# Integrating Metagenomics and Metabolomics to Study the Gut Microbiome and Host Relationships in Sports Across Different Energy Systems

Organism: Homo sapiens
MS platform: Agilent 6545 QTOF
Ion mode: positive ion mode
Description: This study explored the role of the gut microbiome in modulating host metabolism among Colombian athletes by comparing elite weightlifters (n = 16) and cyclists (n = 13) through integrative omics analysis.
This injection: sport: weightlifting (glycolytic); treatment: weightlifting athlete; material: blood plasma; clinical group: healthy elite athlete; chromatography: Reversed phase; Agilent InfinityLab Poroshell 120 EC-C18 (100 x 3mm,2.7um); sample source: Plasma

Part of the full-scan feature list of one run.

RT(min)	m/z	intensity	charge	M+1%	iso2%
0.53	67.998	3.0e4	-	-	-
0.53	86.993	2.3e4	-	-	-
0.53	58.998	1.3e4	-	-	-
0.54	68.982	3.9e4	-	-	-
0.54	572.836	2.3e4	-	-	-
0.54	216.951	1.4e4	-	-	-
0.54	71.952	1.2e4	-	-	-
0.56	288.922	7.9e4	-	-	-
0.56	90.977	2.3e4	-	-	-
0.56	191.076	1.4e4	-	-	-
0.58	280.092	1.2e4	-	-	-
0.59	112.896	7.7e4	-	-	-
0.59	114.893	3.5e4	-	-	-
0.59	403.008	3.4e4	-	-	-
0.59	96.922	2.6e4	-	-	-
0.59	140.068	1.8e4	-	-	-
0.59	191.040	1.5e4	-	-	-
0.59	98.919	1.1e4	-	-	-
0.59	80.948	9.0e3	-	-	-
0.61	104.107	4.8e4	1	6	-
0.61	381.026	3.9e4	-	-	-
0.61	418.982	3.0e4	-	-	-
0.61	203.053	2.3e4	-	-	-
0.63	337.062	1.9e5	1	12	3
0.63	162.113	1.7e5	1	9	-
0.63	118.086	1.5e5	1	6	-
0.63	359.044	9.2e4	1	12	-
0.63	353.036	6.7e4	1	13	8
0.63	375.017	3.9e4	1	12	-
0.63	651.134	3.3e4	1	25	-
0.63	103.039	2.3e4	-	-	-
0.63	102.091	1.8e4	-	-	-
0.63	667.108	1.4e4	1	24	-
0.64	315.081	7.9e5	1	12	2
0.64	204.123	8.6e4	1	10	-
0.64	629.153	6.4e4	1	26	6
0.64	331.054	4.1e4	1	14	-
0.64	229.155	2.2e4	1	12	-
0.64	144.102	1.9e4	-	-	-
0.64	182.043	1.6e4	-	-	-
0.64	645.126	1.6e4	1	25	-
0.64	257.075	1.5e4	-	-	-
0.64	169.036	1.5e4	-	-	-
0.66	101.047	1.6e4	-	-	-
0.66	136.076	1.5e4	-	-	-
0.66	974.155	9.4e3	1	38	-
0.68	160.061	1.1e6	1	9	1
0.68	132.066	6.8e5	1	6	1
0.68	293.099	5.8e5	1	12	2
0.68	114.055	2.7e5	1	7	1
0.68	247.093	1.0e5	1	12	2
0.68	86.060	5.1e4	-	-	-
0.68	952.173	2.0e4	1	38	14
0.68	74.060	1.5e4	1	6	-
0.68	56.050	1.2e4	-	-	-
0.68	660.082	1.2e4	1	34	10
0.68	623.136	9.9e3	1	33	9
0.69	930.191	5.1e4	1	37	12
0.69	102.055	3.9e4	-	-	-
0.69	638.100	2.8e4	-	-	-
0.71	187.072	9.7e3	-	-	-
0.73	317.057	1.3e4	1	12	-
0.79	169.036	1.4e5	1	6	-
0.79	204.124	6.9e4	1	10	-
0.79	346.010	2.8e4	-	-	-
0.79	141.041	2.7e4	-	-	-
0.79	126.030	2.3e4	-	-	-
0.79	302.020	2.0e4	1	19	5
0.79	152.010	1.7e4	-	-	-
0.79	347.017	1.2e4	-	-	-
0.79	144.102	1.1e4	-	-	-
0.79	137.046	1.0e4	-	-	-
0.79	133.008	1.0e4	-	-	-
0.83	136.076	1.7e5	1	9	-
0.83	123.044	1.2e5	1	7	-
0.83	119.049	8.2e4	1	10	-
0.83	165.055	2.3e4	1	11	-
0.83	77.039	2.2e4	-	-	-
0.83	147.044	2.2e4	-	-	-
0.83	95.049	2.0e4	-	-	-
0.83	121.065	1.2e4	1	11	43
0.83	118.065	1.0e4	-	-	-
0.89	136.040	1.1e4	-	-	-
0.91	153.066	1.8e4	1	11	-
0.96	229.155	3.1e4	1	12	-
0.99	218.139	2.3e4	1	12	-
1.35	100.076	7.4e4	1	8	-
1.37	118.065	1.2e4	-	-	-
1.39	120.081	6.7e5	1	10	-
1.39	103.055	2.5e5	1	10	1
1.39	77.039	6.1e4	1	6	1
1.39	107.050	2.2e4	1	11	-
1.39	166.087	1.8e4	1	10	-
1.39	95.050	1.2e4	1	9	-
1.39	119.073	1.2e4	-	-	-
1.70	181.072	4.8e4	1	9	1
1.70	138.066	1.6e4	1	8	-
1.96	922.010	1.1e5	1	20	-
2.00	126.091	1.9e4	1	9	-
2.16	78.997	1.2e4	-	-	-
